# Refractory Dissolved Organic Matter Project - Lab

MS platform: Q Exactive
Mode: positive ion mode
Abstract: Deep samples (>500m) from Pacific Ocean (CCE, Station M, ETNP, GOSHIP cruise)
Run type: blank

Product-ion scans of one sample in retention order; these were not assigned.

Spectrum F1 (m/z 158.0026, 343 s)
mz,intensity
125.002,999
106.991,192
97.007,189
158.002,83
148.018,48
130.007,28
143.012,21
120.023,14
152.997,10

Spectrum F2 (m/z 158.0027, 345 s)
mz,intensity
125.002,999
106.991,193
97.007,175
158.002,94
148.018,50
130.008,29
143.013,23
78.997,16
152.997,14
120.023,12

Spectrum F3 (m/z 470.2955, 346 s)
mz,intensity
215.127,999
259.153,136
303.179,130
372.296,46
391.236,45
114.045,45
219.144,45
125.154,44
312.051,44
99.989,43
217.170,42
92.995,41
89.993,38
65.035,36

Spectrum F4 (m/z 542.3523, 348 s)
mz,intensity
215.127,999
259.154,302
303.180,254
347.206,99
89.059,71
133.085,69
142.107,48
255.866,44
388.835,42
442.497,41
213.890,38
525.811,38
350.954,38
355.945,38
126.935,37
68.090,36
108.962,36
53.907,30

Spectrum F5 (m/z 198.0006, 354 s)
mz,intensity
198.000,999
60.004,472
117.065,437
105.087,431
103.919,413
75.049,412
107.111,400
152.850,381
92.109,376
75.092,373
79.967,343

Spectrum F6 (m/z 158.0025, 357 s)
mz,intensity
125.002,999
97.007,187
106.991,180
158.002,79
148.018,47
130.007,28
143.012,25
120.023,14
78.996,12
152.996,10

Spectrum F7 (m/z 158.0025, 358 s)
mz,intensity
125.002,999
106.991,191
97.007,184
158.002,85
148.018,55
130.008,29
143.012,21
78.997,13
120.023,12

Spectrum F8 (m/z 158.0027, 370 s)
mz,intensity
125.002,999
97.007,197
106.991,186
158.002,80
148.018,54
130.007,32
143.013,21
120.023,15
78.997,14
152.997,12

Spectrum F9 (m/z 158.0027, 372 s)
mz,intensity
125.002,999
97.007,180
106.992,176
158.002,80
148.018,50
130.008,33
143.013,22
78.997,14
120.023,12

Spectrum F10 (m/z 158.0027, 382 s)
mz,intensity
125.002,999
97.007,187
106.992,181
158.003,86
148.018,75
130.008,49
143.013,23
120.023,19
78.997,14
152.997,14

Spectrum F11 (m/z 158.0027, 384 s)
mz,intensity
125.002,999
106.992,190
97.007,175
158.002,93
148.018,73
130.008,44
143.013,21
120.023,19
152.997,11

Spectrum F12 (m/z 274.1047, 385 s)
mz,intensity
251.088,999
182.989,821
166.995,636
274.103,105
190.011,67
206.006,42
201.000,36
269.101,25
156.056,22
258.108,22
196.025,21
229.066,21
73.913,21
59.937,20
91.093,17

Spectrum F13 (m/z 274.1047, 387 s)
mz,intensity
251.088,999
182.989,825
166.995,570
274.102,128
206.004,61
125.111,36
228.144,34
199.946,33
64.013,31
147.854,31
126.156,31
149.998,30
102.007,30
165.012,30
119.093,29
93.075,29

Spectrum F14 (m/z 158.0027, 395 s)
mz,intensity
125.002,999
97.007,202
106.991,196
158.002,88
148.018,68
130.008,38
143.012,27
120.023,20
152.997,11

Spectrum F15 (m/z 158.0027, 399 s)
mz,intensity
125.002,999
106.991,194
97.007,185
158.002,82
148.018,66
130.007,40
143.013,25
78.996,15
120.023,12
152.997,10

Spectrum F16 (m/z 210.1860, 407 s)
mz,intensity
210.185,999
186.964,168
204.973,47
192.100,27
115.932,15
168.100,14
123.000,14
199.058,14
89.871,13

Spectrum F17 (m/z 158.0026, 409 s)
mz,intensity
125.002,999
106.991,189
97.007,187
158.002,90
148.018,59
130.007,35
143.013,27
120.023,15
78.996,11
152.997,11

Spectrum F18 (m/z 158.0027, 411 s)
mz,intensity
125.002,999
97.007,183
106.992,182
158.002,86
148.018,69
130.007,39
143.013,26
152.997,16
120.023,14

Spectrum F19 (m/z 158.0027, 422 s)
mz,intensity
125.002,999
97.007,196
106.992,187
158.003,83
148.018,67
130.008,38
143.013,27
120.023,17
78.997,12

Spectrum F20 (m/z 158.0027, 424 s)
mz,intensity
125.002,999
97.007,185
106.991,174
158.002,93
148.018,81
130.007,41
143.013,21
120.023,21
78.997,16
152.997,12

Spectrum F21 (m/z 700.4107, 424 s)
mz,intensity
201.112,999
215.127,331
187.096,291
245.137,231
289.164,104
239.163,101
183.100,94
259.153,57
89.059,56
333.191,56
199.131,55
231.119,40
185.115,38
316.736,36
378.412,34
569.340,32
346.880,31
445.239,31
349.984,31

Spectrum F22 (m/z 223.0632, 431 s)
mz,intensity
223.063,999
177.127,110
207.032,72
205.122,59
104.851,53
199.831,43
149.996,43
141.048,43
158.859,40
197.233,40
51.064,39
199.997,36

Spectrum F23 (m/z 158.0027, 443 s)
mz,intensity
125.002,999
106.992,199
97.007,192
158.002,89
148.018,64
102.091,57
130.008,37
143.013,23
120.023,18
152.997,11

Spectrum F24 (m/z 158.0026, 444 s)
mz,intensity
125.002,999
97.007,206
106.991,199
158.002,85
148.018,66
102.091,58
130.007,41
143.012,25
120.023,19
78.996,15

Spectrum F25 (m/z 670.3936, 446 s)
mz,intensity
215.127,999
201.112,898
245.138,137
259.153,137
303.179,112
289.165,91
183.101,49
197.117,44
459.263,41
199.134,38
415.237,35
133.086,33
241.143,29
333.190,26
347.209,26
157.086,24
229.738,19
441.249,18
106.845,18
89.059,18
513.607,17
250.172,16
51.904,16
90.116,16
352.046,16
185.116,16
100.862,15
99.085,15
85.044,14
370.406,14

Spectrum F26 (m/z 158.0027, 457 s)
mz,intensity
125.002,999
97.007,184
106.992,183
158.003,91
148.018,82
130.008,50
102.091,36
120.023,22
143.013,22
152.997,13
78.997,12

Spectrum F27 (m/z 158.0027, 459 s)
mz,intensity
125.002,999
97.007,182
106.992,176
158.002,91
148.018,84
130.007,49
102.091,34
143.013,26
120.023,22
78.997,14
152.998,10

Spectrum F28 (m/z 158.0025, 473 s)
mz,intensity
125.002,999
97.007,191
106.991,185
148.018,102
158.002,97
130.008,57
102.091,31
120.023,29
143.012,25
78.996,13

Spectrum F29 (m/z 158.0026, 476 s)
mz,intensity
125.002,999
97.007,184
106.991,180
148.018,88
158.002,87
130.008,58
102.091,29
120.023,23
143.013,22
152.997,14
78.997,11

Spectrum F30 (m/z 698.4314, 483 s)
mz,intensity
199.133,999
185.117,779
215.128,516
201.112,455
245.138,104
479.580,61
501.239,59
228.813,58
442.075,57
410.782,57
297.233,55
382.967,54
170.945,52
134.983,51
473.971,50
117.159,50
149.998,50
55.956,45
57.937,43

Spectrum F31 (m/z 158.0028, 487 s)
mz,intensity
125.002,999
106.992,197
97.007,186
148.018,106
158.003,88
130.008,60
102.091,35
120.023,27
143.013,18
78.997,15
152.998,13

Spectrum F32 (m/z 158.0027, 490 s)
mz,intensity
125.002,999
106.991,161
97.007,160
158.002,85
148.018,76
102.091,49
130.008,44
143.013,29
120.023,23

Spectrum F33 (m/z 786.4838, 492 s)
mz,intensity
229.143,999
215.127,800
259.154,173
273.169,163
317.197,119
303.180,115
387.678,90
358.863,62
232.163,61
384.219,60
73.091,58
447.035,58
303.800,57
179.787,56
282.942,55
53.927,47

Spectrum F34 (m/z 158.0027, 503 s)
mz,intensity
125.002,999
97.007,183
106.991,170
148.018,90
158.003,84
102.091,74
130.007,45
143.013,23
120.023,20
78.997,13
140.070,10
152.997,10

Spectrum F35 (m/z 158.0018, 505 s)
mz,intensity
125.002,999
97.007,281
106.991,170
102.091,124
148.018,67
130.007,53
158.002,31
143.012,19
120.023,19
112.075,16
78.997,13
140.070,13

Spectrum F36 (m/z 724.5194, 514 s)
mz,intensity
87.044,999
724.517,954
638.482,284
226.253,177
144.101,75
378.942,52
217.811,34
408.096,33
161.974,32
617.180,32
585.352,32
119.885,31
207.906,31
62.927,29
118.159,28
51.991,28

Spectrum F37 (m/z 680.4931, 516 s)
mz,intensity
680.492,999
87.044,671
594.454,330
226.254,104
601.046,56
145.167,54
291.763,51
558.940,50
210.831,50
141.152,49
95.119,48
73.063,46
121.075,46
75.906,44
99.990,43
63.022,43
94.892,43
72.883,43
109.109,42

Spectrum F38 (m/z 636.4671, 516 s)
mz,intensity
636.466,999
87.044,516
550.426,279
226.250,66
112.846,65
589.382,51
231.241,51
140.827,50
179.945,50
345.044,49
201.812,48
302.715,48
87.911,47
162.079,44
87.864,42

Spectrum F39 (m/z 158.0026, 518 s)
mz,intensity
125.002,999
97.007,206
106.992,187
102.091,120
148.018,96
158.002,76
130.008,49
112.075,20
78.997,17
152.849,15
140.070,14
120.023,13
94.065,13
100.891,12

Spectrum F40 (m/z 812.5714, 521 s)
mz,intensity
812.568,999
87.043,185
226.254,102
320.207,75
512.952,53
293.174,48
627.707,48
491.994,47
484.313,45
55.010,42
648.067,40
668.548,40
695.863,40
94.062,36
